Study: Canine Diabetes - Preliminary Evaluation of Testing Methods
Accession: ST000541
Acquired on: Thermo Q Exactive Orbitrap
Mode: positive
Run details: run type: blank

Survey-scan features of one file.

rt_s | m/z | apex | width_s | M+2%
578 | 123.0450 | 1.1e5 | 16 | -
578 | 212.6035 | 7.9e4 | 2 | -
579 | 83.5168 | 2.4e5 | 2 | -
579 | 79.0178 | 2.2e5 | 1 | -
579 | 161.0958 | 1.2e5 | 3 | -
579 | 82.5371 | 3.2e5 | 4 | -
579 | 102.0066 | 2.9e5 | 5 | -
579 | 73.5316 | 1.5e5 | 2 | -
579 | 112.0282 | 8.0e4 | 35 | -
580 | 84.0637 | 3.5e5 | 3 | -
580 | 90.5067 | 2.8e5 | 2 | -
580 | 82.0221 | 5.8e5 | 1 | -
580 | 117.0279 | 7.4e4 | 5 | -
580 | 83.5168 | 2.3e5 | 1 | -
580 | 102.1414 | 6.8e4 | 2 | -
581 | 147.0619 | 2.7e5 | 15 | -
581 | 88.5089 | 1.1e5 | 18 | -
581 | 83.5168 | 2.1e5 | 1 | -
582 | 82.0220 | 5.7e5 | 2 | -
582 | 167.5750 | 9.9e4 | 15 | -
582 | 102.0066 | 2.9e5 | 7 | -
582 | 233.1741 | 3.2e5 | 4 | -
582 | 255.1561 | 2.7e5 | 3 | -
582 | 91.5044 | 1.2e5 | 3 | -
582 | 77.9985 | 1.3e5 | 16 | -
582 | 250.2004 | 8.4e4 | 3 | -
582 | 82.5371 | 3.1e5 | 26 | -
582 | 83.5168 | 2.1e5 | 1 | -
583 | 79.0178 | 2.2e5 | 2 | -
583 | 73.5316 | 1.6e5 | 4 | -
584 | 90.5067 | 3.2e5 | 2 | -
584 | 91.5044 | 1.4e5 | 3 | -
585 | 141.1271 | 1.9e5 | 12 | -
585 | 166.0515 | 9.5e4 | 2 | -
585 | 82.0221 | 5.9e5 | 6 | -
585 | 83.5168 | 2.0e5 | 5 | -
586 | 149.0593 | 2.1e5 | 2 | -
586 | 211.0959 | 1.9e5 | 2 | -
586 | 79.0177 | 2.2e5 | 3 | -
586 | 90.5067 | 3.4e5 | 2 | -
587 | 90.5486 | 6.8e4 | 9 | -
587 | 88.0756 | 2.9e5 | 20 | -
587 | 79.0177 | 2.1e5 | 2 | -
587 | 113.0354 | 2.0e5 | 241 | -
588 | 102.1411 | 8.5e4 | 3 | -
588 | 101.9252 | 8.1e4 | 6 | -
588 | 84.0637 | 3.3e5 | 8 | -
588 | 197.1165 | 8.4e4 | 4 | -
588 | 215.1269 | 7.0e4 | 4 | -
588 | 102.1430 | 7.4e4 | 3 | -
590 | 73.5316 | 1.6e5 | 5 | -
590 | 90.5034 | 8.2e4 | 2 | -
590 | 83.5168 | 2.1e5 | 3 | -
590 | 79.0177 | 1.9e5 | 2 | -
590 | 91.5044 | 1.6e5 | 5 | -
591 | 173.1167 | 1.2e5 | 5 | -
591 | 123.0450 | 1.1e5 | 4 | -
591 | 162.0672 | 2.5e5 | 2 | -
591 | 203.1273 | 1.4e5 | 2 | -
591 | 91.5043 | 1.5e5 | 1 | -
591 | 182.5802 | 8.3e4 | 2 | -
592 | 73.5315 | 1.4e5 | 1 | -
592 | 99.0138 | 2.2e5 | 5 | -
592 | 102.0605 | 2.9e5 | 1 | -
592 | 153.1271 | 1.3e5 | 3 | -
592 | 328.2190 | 6.7e4 | 2 | -
592 | 104.5318 | 1.8e5 | 180 | -
593 | 90.5067 | 3.8e5 | 8 | -
593 | 102.0065 | 3.1e5 | 8 | -
593 | 367.2079 | 1.9e5 | 3 | -
593 | 212.6034 | 8.3e4 | 2 | -
594 | 79.0177 | 2.1e5 | 2 | -
594 | 442.3362 | 1.8e5 | 5 | -
594 | 83.5168 | 2.3e5 | 1 | -
594 | 123.0450 | 1.1e5 | 2 | -
595 | 102.0622 | 2.5e5 | 2 | -
595 | 83.5168 | 2.1e5 | 2 | -
595 | 90.5035 | 7.8e4 | 2 | -
595 | 99.0138 | 1.9e5 | 6 | -
595 | 447.2918 | 9.2e4 | 6 | -
596 | 425.3094 | 7.1e4 | 5 | -
596 | 212.6035 | 6.9e4 | 3 | -
596 | 223.1686 | 4.1e5 | 4 | -
596 | 102.0067 | 2.9e5 | 4 | -
596 | 327.2155 | 3.1e5 | 2 | -
596 | 205.1582 | 1.2e5 | 4 | -
596 | 181.0932 | 6.8e4 | 3 | -
596 | 84.0637 | 3.6e5 | 13 | -
596 | 90.5035 | 7.4e4 | 1 | -
597 | 263.1610 | 1.3e5 | 4 | -
598 | 222.1458 | 2.9e5 | 13 | -
598 | 73.5316 | 1.3e5 | 1 | -
598 | 83.5168 | 2.2e5 | 4 | -
599 | 152.0161 | 8.2e4 | 6 | -
599 | 200.1640 | 2.4e5 | 13 | -
599 | 90.5067 | 4.0e5 | 6 | -
599 | 102.0606 | 3.1e5 | 5 | -
599 | 91.5044 | 1.6e5 | 3 | -
599 | 158.1899 | 9.4e4 | 3 | -
600 | 102.0050 | 2.3e5 | 2 | -
601 | 88.0756 | 2.8e5 | 4 | -
601 | 230.1743 | 2.4e5 | 2 | -
601 | 79.0178 | 2.0e5 | 7 | -
601 | 191.1037 | 1.2e5 | 23 | -
601 | 212.1639 | 1.1e5 | 2 | -
601 | 377.1848 | 1.9e5 | 3 | -
601 | 252.1561 | 8.0e4 | 2 | -
601 | 119.0853 | 7.1e4 | 8 | -
601 | 95.0438 | 2.8e5 | 23 | -
602 | 133.1008 | 8.5e4 | 18 | -
602 | 237.1456 | 7.5e4 | 6 | -
602 | 151.1114 | 1.7e5 | 30 | -
602 | 154.0698 | 7.6e4 | 3 | -
602 | 102.0061 | 3.1e5 | 6 | -
602 | 91.5044 | 1.8e5 | 3 | -
602 | 216.1953 | 1.7e5 | 2 | -
602 | 187.1325 | 7.5e4 | 3 | -
602 | 238.1770 | 1.5e5 | 2 | -
602 | 73.5316 | 1.4e5 | 2 | -
603 | 263.1610 | 2.6e5 | 3 | -
603 | 83.5168 | 2.3e5 | 5 | -
603 | 223.1685 | 2.7e5 | 4 | -
603 | 90.5067 | 4.3e5 | 4 | -
603 | 99.0138 | 2.3e5 | 22 | -
603 | 74.0600 | 4.1e5 | 95 | -
603 | 90.0085 | 9.4e4 | 27 | -
603 | 145.0643 | 7.8e4 | 16 | -
603 | 349.2572 | 1.8e5 | 2 | -
604 | 214.6189 | 1.4e5 | 2 | -
604 | 237.1091 | 8.0e4 | 3 | -
605 | 73.5316 | 1.5e5 | 3 | -
605 | 79.0177 | 1.9e5 | 1 | -
605 | 88.5089 | 1.2e5 | 34 | -
606 | 102.1416 | 8.3e4 | 1 | -
606 | 95.0437 | 2.8e5 | 3 | -
606 | 91.5044 | 2.0e5 | 5 | -
606 | 73.5316 | 1.4e5 | 3 | -
607 | 83.5168 | 2.2e5 | 1 | -
607 | 225.1112 | 9.5e4 | 2 | -
607 | 90.5482 | 6.8e4 | 10 | -
607 | 84.0637 | 3.6e5 | 6 | -
608 | 82.0191 | 1.3e5 | 10 | -
608 | 103.0314 | 4.8e5 | 294 | -
608 | 123.0450 | 1.2e5 | 7 | -
608 | 82.5371 | 2.6e5 | 1 | -
608 | 129.5548 | 6.7e4 | 4 | -
609 | 83.5168 | 2.0e5 | 2 | -
609 | 79.0178 | 2.0e5 | 4 | -
609 | 74.0600 | 4.1e5 | 22 | -
609 | 82.5371 | 2.9e5 | 1 | -
610 | 83.5168 | 2.2e5 | 1 | -
610 | 191.1636 | 3.8e5 | 3 | -
610 | 89.0080 | 1.5e5 | 25 | -
610 | 106.0287 | 2.0e5 | 265 | -
611 | 90.5067 | 4.9e5 | 8 | -
611 | 82.0220 | 5.6e5 | 1 | -
611 | 79.0177 | 1.6e5 | 1 | -
611 | 73.5316 | 1.5e5 | 1 | -
611 | 77.9985 | 1.3e5 | 40 | -
612 | 82.0220 | 5.8e5 | 1 | -
612 | 83.5168 | 2.1e5 | 2 | -
612 | 89.0080 | 1.3e5 | 3 | -
612 | 180.0441 | 9.3e4 | 208 | -
612 | 91.5044 | 2.1e5 | 11 | -
613 | 73.5315 | 1.4e5 | 1 | -
613 | 90.5033 | 7.1e4 | 3 | -
613 | 83.5168 | 1.9e5 | 1 | -
614 | 349.2574 | 1.9e5 | 2 | -
614 | 214.6189 | 1.2e5 | 2 | -
614 | 79.0177 | 2.0e5 | 2 | -
615 | 82.5371 | 3.1e5 | 5 | -
615 | 167.5750 | 7.9e4 | 5 | -
615 | 90.5067 | 5.1e5 | 3 | -
615 | 73.5316 | 1.5e5 | 2 | -
615 | 102.1409 | 8.6e4 | 5 | -
616 | 83.5168 | 2.4e5 | 3 | -
616 | 101.9254 | 1.1e5 | 4 | -
616 | 102.1437 | 7.3e4 | 2 | -
617 | 90.5067 | 5.4e5 | 2 | -
617 | 102.0066 | 3.2e5 | 8 | -
617 | 95.0438 | 3.2e5 | 11 | -
617 | 79.0178 | 1.9e5 | 4 | -
617 | 90.5035 | 6.9e4 | 1 | -
617 | 94.5456 | 2.5e5 | 272 | -
618 | 73.5316 | 1.4e5 | 1 | -
618 | 90.5486 | 6.7e4 | 3 | -
618 | 95.0444 | 2.4e5 | 1 | -
618 | 102.0609 | 3.4e5 | 3 | -
618 | 82.5371 | 2.9e5 | 5 | -
619 | 90.5067 | 5.2e5 | 4 | -
619 | 89.0080 | 1.6e5 | 6 | -
619 | 88.0756 | 2.8e5 | 7 | -
619 | 500.3782 | 2.2e5 | 5 | -
619 | 73.5316 | 1.4e5 | 2 | -
620 | 102.0068 | 3.0e5 | 5 | -
620 | 83.5168 | 2.1e5 | 2 | -
620 | 91.5044 | 1.8e5 | 1 | -
620 | 505.3335 | 8.4e4 | 5 | -
620 | 483.3514 | 7.9e4 | 5 | -
620 | 95.0447 | 2.5e5 | 1 | -
620 | 237.1467 | 7.7e4 | 5 | -
620 | 501.3811 | 7.4e4 | 4 | -
620 | 227.1272 | 1.1e5 | 2 | -
620 | 234.1457 | 7.4e4 | 2 | -
621 | 82.0221 | 5.6e5 | 3 | -
621 | 79.0178 | 1.8e5 | 4 | -
621 | 73.5316 | 1.7e5 | 2 | -
621 | 89.0080 | 1.4e5 | 4 | -
621 | 102.1416 | 6.9e4 | 1 | -
621 | 82.5371 | 2.5e5 | 3 | -
622 | 83.5168 | 2.2e5 | 2 | -
622 | 618.4405 | 7.5e4 | 8 | -
623 | 123.0450 | 1.2e5 | 4 | -
623 | 387.2730 | 2.1e5 | 2 | -
623 | 427.2656 | 2.8e5 | 2 | -
623 | 242.6320 | 9.6e4 | 2 | -
623 | 82.0220 | 5.6e5 | 1 | -
623 | 291.2157 | 2.2e5 | 4 | -
624 | 313.1975 | 2.0e5 | 4 | -
624 | 308.2420 | 1.4e5 | 4 | -
624 | 79.0177 | 1.8e5 | 2 | -
624 | 83.5168 | 2.2e5 | 2 | -
624 | 99.0138 | 1.8e5 | 7 | -
624 | 82.5371 | 2.6e5 | 2 | -
625 | 90.5067 | 5.4e5 | 3 | -
625 | 102.0055 | 2.8e5 | 3 | -
625 | 89.0080 | 1.7e5 | 4 | -
625 | 82.0190 | 1.2e5 | 2 | -
625 | 83.5168 | 2.1e5 | 4 | -
626 | 217.1429 | 1.3e5 | 2 | -
626 | 90.5067 | 5.2e5 | 3 | -
626 | 102.0076 | 2.6e5 | 2 | -
626 | 169.0749 | 1.6e5 | 2 | -
626 | 199.1322 | 1.3e5 | 4 | -
626 | 144.1379 | 1.2e5 | 3 | -
627 | 82.0221 | 5.8e5 | 2 | -
627 | 92.5223 | 3.5e5 | 44 | -
627 | 299.1091 | 7.0e4 | 2 | -
628 | 82.5370 | 3.0e5 | 1 | -
628 | 369.2621 | 6.7e4 | 2 | -
628 | 242.6320 | 4.7e5 | 2 | -
628 | 387.2728 | 2.2e5 | 2 | -
628 | 422.3100 | 2.0e5 | 2 | -
628 | 222.1187 | 1.5e5 | 2 | -
628 | 250.6181 | 7.0e4 | 2 | -
628 | 90.5066 | 5.4e5 | 1 | -
628 | 91.5044 | 2.7e5 | 10 | -
629 | 102.0059 | 2.8e5 | 1 | -
629 | 82.5371 | 2.8e5 | 13 | -
629 | 89.0080 | 1.6e5 | 1 | -
629 | 102.1413 | 8.2e4 | 3 | -
629 | 84.0637 | 3.9e5 | 17 | -
629 | 99.0138 | 1.7e5 | 9 | -
629 | 101.9252 | 6.7e4 | 2 | -
630 | 73.5316 | 1.6e5 | 7 | -
630 | 90.5067 | 5.5e5 | 3 | -
630 | 102.0069 | 2.4e5 | 3 | -
630 | 83.5168 | 2.0e5 | 3 | -
630 | 155.1062 | 3.2e5 | 8 | -
630 | 147.0620 | 8.6e4 | 2 | -
630 | 167.5750 | 1.0e5 | 3 | -
630 | 251.0632 | 7.9e4 | 2 | -
630 | 173.1167 | 6.7e4 | 5 | -
631 | 79.0177 | 2.2e5 | 8 | -
632 | 89.0080 | 1.4e5 | 3 | -
632 | 136.0212 | 7.6e4 | 8 | -
632 | 237.1463 | 7.1e4 | 3 | -
632 | 102.0081 | 2.0e5 | 1 | -
632 | 121.0645 | 7.0e4 | 13 | -
633 | 182.5985 | 1.7e5 | 2 | -
633 | 183.1009 | 1.1e5 | 4 | -
633 | 83.5168 | 1.8e5 | 2 | -
634 | 79.0178 | 1.9e5 | 18 | -
634 | 102.0062 | 2.7e5 | 2 | -
634 | 91.5044 | 2.3e5 | 4 | -
634 | 89.0080 | 1.9e5 | 5 | -
635 | 82.0221 | 5.4e5 | 5 | -
635 | 102.0079 | 2.5e5 | 3 | -
635 | 387.2728 | 4.0e5 | 2 | -
635 | 405.2834 | 3.9e5 | 2 | -
635 | 242.6319 | 3.8e5 | 2 | -
635 | 422.3099 | 2.6e5 | 2 | -
635 | 83.5168 | 1.9e5 | 3 | -
635 | 222.1186 | 1.7e5 | 2 | -
636 | 235.1297 | 9.7e4 | 4 | -
636 | 230.1742 | 7.9e4 | 3 | -
637 | 209.1530 | 2.0e5 | 3 | -
637 | 90.5067 | 5.8e5 | 3 | -
637 | 74.0600 | 4.2e5 | 12 | -
638 | 101.9250 | 9.0e4 | 2 | -
638 | 102.1427 | 8.8e4 | 1 | -
638 | 101.9272 | 7.3e4 | 1 | -
639 | 91.5044 | 2.6e5 | 6 | -
639 | 155.1426 | 2.2e5 | 13 | -
639 | 601.1880 | 1.1e5 | 2 | -
639 | 83.5168 | 2.1e5 | 3 | -
640 | 102.0047 | 1.7e5 | 3 | -
640 | 73.5316 | 1.5e5 | 2 | -
640 | 214.1794 | 2.0e5 | 13 | -
640 | 88.5089 | 9.2e4 | 7 | -
640 | 215.1270 | 7.0e4 | 4 | -
640 | 245.1640 | 7.5e4 | 2 | -
640 | 676.4815 | 6.7e4 | 7 | -
641 | 102.0079 | 2.6e5 | 2 | -
642 | 89.0080 | 1.9e5 | 6 | -
642 | 73.5316 | 1.5e5 | 2 | -
642 | 210.1846 | 4.0e5 | 2 | -
642 | 195.1142 | 6.8e4 | 2 | -
642 | 102.0063 | 2.9e5 | 2 | -
642 | 236.1614 | 2.1e5 | 13 | -
643 | 82.5371 | 2.5e5 | 9 | -
643 | 83.5168 | 1.9e5 | 2 | -
643 | 232.1901 | 8.8e4 | 2 | -
643 | 558.4199 | 2.3e5 | 5 | -
644 | 102.1415 | 8.9e4 | 1 | -
644 | 82.0191 | 1.4e5 | 13 | -
644 | 541.3932 | 6.7e4 | 5 | -
644 | 201.1480 | 7.4e4 | 2 | -
644 | 101.9268 | 7.1e4 | 1 | -
644 | 563.3743 | 6.9e4 | 5 | -
644 | 73.5316 | 1.7e5 | 3 | -
645 | 102.0066 | 2.9e5 | 3 | -
645 | 123.0451 | 1.2e5 | 1 | -
645 | 89.0081 | 1.7e5 | 4 | -
645 | 73.5315 | 1.5e5 | 1 | -
646 | 74.0600 | 4.2e5 | 4 | -
646 | 83.5168 | 2.0e5 | 3 | -
646 | 261.1091 | 8.9e4 | 3 | -
646 | 109.0647 | 6.9e4 | 5 | -
646 | 156.0416 | 7.7e4 | 27 | -
647 | 233.1893 | 7.8e4 | 2 | -
647 | 83.5168 | 1.9e5 | 1 | -
648 | 102.0611 | 3.3e5 | 15 | -
648 | 327.1402 | 6.7e4 | 2 | -
648 | 89.0080 | 1.8e5 | 2 | -
648 | 73.5316 | 1.4e5 | 1 | -
648 | 82.0191 | 1.1e5 | 5 | -
648 | 101.9249 | 7.7e4 | 2 | -
648 | 209.1532 | 6.6e4 | 5 | -
648 | 74.0600 | 4.4e5 | 8 | -
648 | 88.0756 | 2.8e5 | 32 | -
649 | 102.1412 | 9.3e4 | 2 | -
649 | 82.0221 | 5.7e5 | 14 | -
649 | 102.0062 | 3.0e5 | 5 | -
649 | 88.5089 | 8.4e4 | 8 | -
649 | 83.5168 | 2.0e5 | 2 | -
649 | 89.0080 | 1.9e5 | 1 | -
650 | 467.0938 | 1.2e5 | 2 | -
651 | 99.0138 | 1.7e5 | 35 | -
651 | 89.0080 | 2.0e5 | 2 | -
652 | 123.1165 | 9.7e4 | 5 | -
652 | 82.0221 | 5.5e5 | 5 | -
652 | 73.5316 | 1.6e5 | 6 | -
653 | 83.5168 | 1.9e5 | 1 | -
653 | 89.0080 | 1.8e5 | 1 | -
653 | 251.1614 | 6.9e4 | 4 | -
653 | 202.2159 | 1.5e5 | 2 | -
653 | 82.5371 | 2.6e5 | 3 | -
653 | 467.0938 | 8.9e4 | 2 | -
653 | 226.0492 | 7.6e4 | 61 | -
654 | 91.5044 | 3.4e5 | 17 | -
654 | 82.0191 | 1.1e5 | 6 | -
654 | 239.1269 | 1.0e5 | 4 | -
655 | 261.1089 | 4.9e5 | 3 | -
655 | 163.0749 | 1.2e5 | 4 | -
655 | 83.5168 | 2.4e5 | 6 | -
655 | 195.1374 | 7.4e4 | 23 | -
655 | 88.5089 | 9.1e4 | 20 | -
655 | 90.0084 | 8.8e4 | 9 | -
655 | 132.5418 | 8.2e4 | 5 | -
655 | 89.0080 | 2.2e5 | 3 | -
656 | 103.5316 | 1.3e5 | 4 | -
656 | 91.0084 | 6.9e4 | 9 | -
656 | 139.1114 | 1.7e5 | 7 | -
657 | 102.0074 | 3.0e5 | 7 | -
657 | 348.2733 | 2.6e5 | 2 | -
657 | 235.1134 | 2.3e5 | 2 | -
657 | 213.6000 | 1.6e5 | 2 | -
657 | 234.1131 | 1.2e5 | 2 | -
657 | 350.2206 | 9.9e4 | 1 | -
657 | 185.0988 | 8.3e4 | 2 | -
657 | 79.0177 | 1.6e5 | 7 | -
657 | 410.2201 | 9.4e4 | 2 | -
657 | 218.1383 | 9.1e4 | 2 | -
657 | 236.1109 | 8.8e4 | 2 | -
657 | 207.1354 | 8.3e4 | 3 | -
657 | 163.1112 | 1.4e5 | 2 | -
658 | 89.0080 | 2.0e5 | 2 | -
658 | 82.0221 | 5.4e5 | 3 | -
658 | 366.2840 | 1.7e5 | 4 | -
658 | 371.2394 | 1.3e5 | 4 | -
659 | 92.5223 | 3.0e5 | 4 | -
659 | 349.2572 | 9.7e4 | 5 | -
659 | 89.0081 | 2.0e5 | 1 | -
659 | 70.0124 | 5.8e5 | 1 | -
659 | 91.5044 | 3.4e5 | 3 | -
659 | 231.1583 | 1.1e5 | 2 | -
659 | 176.0829 | 1.0e5 | 2 | -
659 | 102.1416 | 8.7e4 | 1 | -
660 | 82.0221 | 5.2e5 | 7 | -
